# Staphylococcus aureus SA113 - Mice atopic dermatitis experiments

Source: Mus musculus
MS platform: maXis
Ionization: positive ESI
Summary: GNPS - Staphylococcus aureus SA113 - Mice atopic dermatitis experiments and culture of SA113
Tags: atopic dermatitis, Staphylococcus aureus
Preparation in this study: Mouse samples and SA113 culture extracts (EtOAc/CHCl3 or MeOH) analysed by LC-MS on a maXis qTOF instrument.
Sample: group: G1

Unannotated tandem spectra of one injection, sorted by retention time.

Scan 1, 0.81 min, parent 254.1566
110.071 ... 6
120.086 ... 18
136.051 ... 5
154.062 ... 6
166.105 ... 6
167.111 ... 14
179.110 ... 9
182.084 ... 11
194.137 ... 10
195.111 ... 100
196.099 ... 9
196.120 ... 11
209.143 ... 8
237.145 ... 15

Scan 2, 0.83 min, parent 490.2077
166.087 ... 10
171.076 ... 5
189.084 ... 6
189.119 ... 4
203.101 ... 100
204.101 ... 9
217.083 ... 12
242.117 ... 6
274.139 ... 16
288.115 ... 12
357.172 ... 4
385.161 ... 5
472.203 ... 6
490.211 ... 68

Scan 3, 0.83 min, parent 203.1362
132.100 ... 100
139.076 ... 25
144.096 ... 13
155.121 ... 24
157.130 ... 39
167.062 ... 25
185.081 ... 22
185.099 ... 14
185.122 ... 19
185.135 ... 21

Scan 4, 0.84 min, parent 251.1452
84.043 ... 4
106.076 ... 4
110.072 ... 14
120.079 ... 9
129.110 ... 3
147.086 ... 3
166.082 ... 8
178.129 ... 11
207.117 ... 5
224.156 ... 4
232.158 ... 3
234.101 ... 5
234.128 ... 4
251.149 ... 100

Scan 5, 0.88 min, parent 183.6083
86.088 ... 51
110.070 ... 98
115.021 ... 25
116.070 ... 100
131.978 ... 28
136.973 ... 36
137.096 ... 29
141.957 ... 32
159.961 ... 25
161.969 ... 23
164.958 ... 29
165.088 ... 25
167.077 ... 25
172.065 ... 25

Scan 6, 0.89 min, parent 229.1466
96.888 ... 24
110.091 ... 32
129.087 ... 28
169.057 ... 40
169.098 ... 30
171.098 ... 24
187.108 ... 36
197.129 ... 31
201.026 ... 42
209.154 ... 32
211.079 ... 41
211.108 ... 28
212.107 ... 100
225.094 ... 34

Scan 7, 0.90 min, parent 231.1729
83.045 ... 5
86.096 ... 50
87.100 ... 17
93.029 ... 4
94.065 ... 6
118.083 ... 11
125.064 ... 4
125.085 ... 7
127.077 ... 6
184.116 ... 7
187.110 ... 8
231.172 ... 100

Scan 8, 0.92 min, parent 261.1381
86.097 ... 15
129.061 ... 9
132.102 ... 8
133.033 ... 5
151.113 ... 4
169.091 ... 5
185.125 ... 6
197.127 ... 14
203.138 ... 5
213.089 ... 5
243.092 ... 8
243.134 ... 100
244.135 ... 10
244.160 ... 4

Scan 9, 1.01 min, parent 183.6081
86.098 ... 18
93.044 ... 14
95.035 ... 16
97.969 ... 37
110.070 ... 100
116.053 ... 15
123.075 ... 14
141.953 ... 36
159.969 ... 28
160.961 ... 14
165.090 ... 40
166.059 ... 22
167.074 ... 14
167.090 ... 14

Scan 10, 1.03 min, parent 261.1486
84.044 ... 4
105.033 ... 4
132.105 ... 14
157.138 ... 6
167.085 ... 6
197.126 ... 15
203.128 ... 5
225.120 ... 4
226.148 ... 4
243.083 ... 3
243.133 ... 100
244.140 ... 10
245.133 ... 4
261.147 ... 12

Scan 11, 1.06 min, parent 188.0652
86.095 ... 57
117.057 ... 32
118.065 ... 100
132.100 ... 65
143.093 ... 23
143.114 ... 54
144.084 ... 59
146.065 ... 65
146.099 ... 33
147.063 ... 48
152.084 ... 23
163.940 ... 40
169.076 ... 24
181.951 ... 67

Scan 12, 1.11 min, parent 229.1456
86.092 ... 44
116.067 ... 45
118.088 ... 53
139.062 ... 17
149.059 ... 39
156.075 ... 31
169.051 ... 17
183.111 ... 100
184.121 ... 25
185.172 ... 18
199.118 ... 18
210.084 ... 37
210.160 ... 18
211.111 ... 42

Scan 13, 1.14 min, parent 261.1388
132.099 ... 15
141.084 ... 4
148.056 ... 4
157.126 ... 3
171.102 ... 5
185.127 ... 4
187.137 ... 3
197.122 ... 9
198.135 ... 5
202.040 ... 3
225.123 ... 5
243.134 ... 100
244.134 ... 11
261.141 ... 23

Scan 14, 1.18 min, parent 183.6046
84.062 ... 13
86.096 ... 39
87.095 ... 11
110.072 ... 100
112.958 ... 17
113.965 ... 18
116.068 ... 46
123.081 ... 14
136.969 ... 15
141.959 ... 17
159.969 ... 22
165.087 ... 34
166.064 ... 30
178.978 ... 11

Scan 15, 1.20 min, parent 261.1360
84.049 ... 3
86.096 ... 2
102.054 ... 2
132.100 ... 6
157.135 ... 5
197.126 ... 11
198.128 ... 4
225.123 ... 4
243.132 ... 100
244.139 ... 8
261.134 ... 11

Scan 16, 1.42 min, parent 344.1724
116.067 ... 52
120.063 ... 5
125.100 ... 6
183.101 ... 23
195.109 ... 5
199.108 ... 15
201.123 ... 9
227.101 ... 12
229.118 ... 100
230.117 ... 20
231.168 ... 11
245.123 ... 9
247.120 ... 6
295.224 ... 5

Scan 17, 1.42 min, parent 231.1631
86.073 ... 4
86.096 ... 100
87.101 ... 22
152.109 ... 4
167.011 ... 7
169.079 ... 3
171.066 ... 4
173.016 ... 4
176.993 ... 3
185.166 ... 14
186.161 ... 4
213.148 ... 3
213.168 ... 4
229.154 ... 3

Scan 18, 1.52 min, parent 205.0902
118.065 ... 2
146.063 ... 7
159.092 ... 4
170.058 ... 2
188.070 ... 100
189.074 ... 15

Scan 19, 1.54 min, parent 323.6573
104.052 ... 22
129.104 ... 6
142.091 ... 6
155.080 ... 13
173.093 ... 11
226.151 ... 10
235.046 ... 4
244.166 ... 100
245.168 ... 14
247.244 ... 5
314.116 ... 45
315.203 ... 34
316.119 ... 5
316.207 ... 5

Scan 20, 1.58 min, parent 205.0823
146.059 ... 8
159.091 ... 3
170.058 ... 2
188.070 ... 100
189.073 ... 11

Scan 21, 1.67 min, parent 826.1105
188.071 ... 19
189.074 ... 4
205.098 ... 23
206.102 ... 3
391.971 ... 2
475.987 ... 3
477.992 ... 2
621.965 ... 4
622.030 ... 100
623.026 ... 8

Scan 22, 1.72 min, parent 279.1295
92.059 ... 12
93.064 ... 13
100.071 ... 16
116.073 ... 100
119.050 ... 17
136.073 ... 40
137.078 ... 11
149.018 ... 17
186.208 ... 11
235.105 ... 11
240.112 ... 15
261.135 ... 11
262.107 ... 11
262.134 ... 14

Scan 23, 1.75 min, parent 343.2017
163.076 ... 4
181.080 ... 8
183.099 ... 100
199.032 ... 5
199.099 ... 3
201.119 ... 5
205.096 ... 3
227.103 ... 19
228.133 ... 7
245.073 ... 5
247.124 ... 7
317.162 ... 6
325.132 ... 4
341.220 ... 7

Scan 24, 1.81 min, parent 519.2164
130.053 ... 31
197.127 ... 98
213.092 ... 38
215.138 ... 95
241.062 ... 33
241.085 ... 40
243.134 ... 69
259.089 ... 36
259.104 ... 34
277.103 ... 100
316.125 ... 31
354.175 ... 34
372.174 ... 83
501.218 ... 31

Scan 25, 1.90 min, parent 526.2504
110.071 ... 36
164.079 ... 6
187.074 ... 10
209.103 ... 17
227.114 ... 100
228.114 ... 11
272.166 ... 5
308.176 ... 7
341.222 ... 8
409.216 ... 15
419.200 ... 7
437.210 ... 15
508.251 ... 24
509.245 ... 7

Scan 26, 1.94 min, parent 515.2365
102.050 ... 6
169.100 ... 6
181.096 ... 6
197.132 ... 8
201.123 ... 4
215.134 ... 9
225.133 ... 5
265.105 ... 5
302.133 ... 100
303.138 ... 10
395.197 ... 5
411.175 ... 7
483.169 ... 6
515.240 ... 21

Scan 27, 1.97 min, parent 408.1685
148.049 ... 6
188.068 ... 4
209.082 ... 8
213.122 ... 17
223.092 ... 4
225.108 ... 5
226.121 ... 5
233.122 ... 4
239.127 ... 5
245.111 ... 63
246.114 ... 4
261.118 ... 20
263.134 ... 4
408.173 ... 100

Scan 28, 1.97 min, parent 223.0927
115.084 ... 9
127.110 ... 10
130.048 ... 25
131.057 ... 8
153.993 ... 3
156.103 ... 9
173.117 ... 11
173.136 ... 8
176.146 ... 6
184.097 ... 8
199.075 ... 7
223.095 ... 100

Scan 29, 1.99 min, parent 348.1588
116.069 ... 100
117.077 ... 15
137.080 ... 14
147.078 ... 14
183.113 ... 12
185.084 ... 15
186.068 ... 12
202.087 ... 15
202.123 ... 22
205.098 ... 69
227.175 ... 14
233.093 ... 81
234.080 ... 14
312.146 ... 14

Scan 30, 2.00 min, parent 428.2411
115.084 ... 4
130.049 ... 3
147.062 ... 2
185.125 ... 3
196.138 ... 3
205.074 ... 2
225.030 ... 2
225.109 ... 6
227.106 ... 4
231.168 ... 4
244.130 ... 100
245.135 ... 13
271.082 ... 2
390.176 ... 2
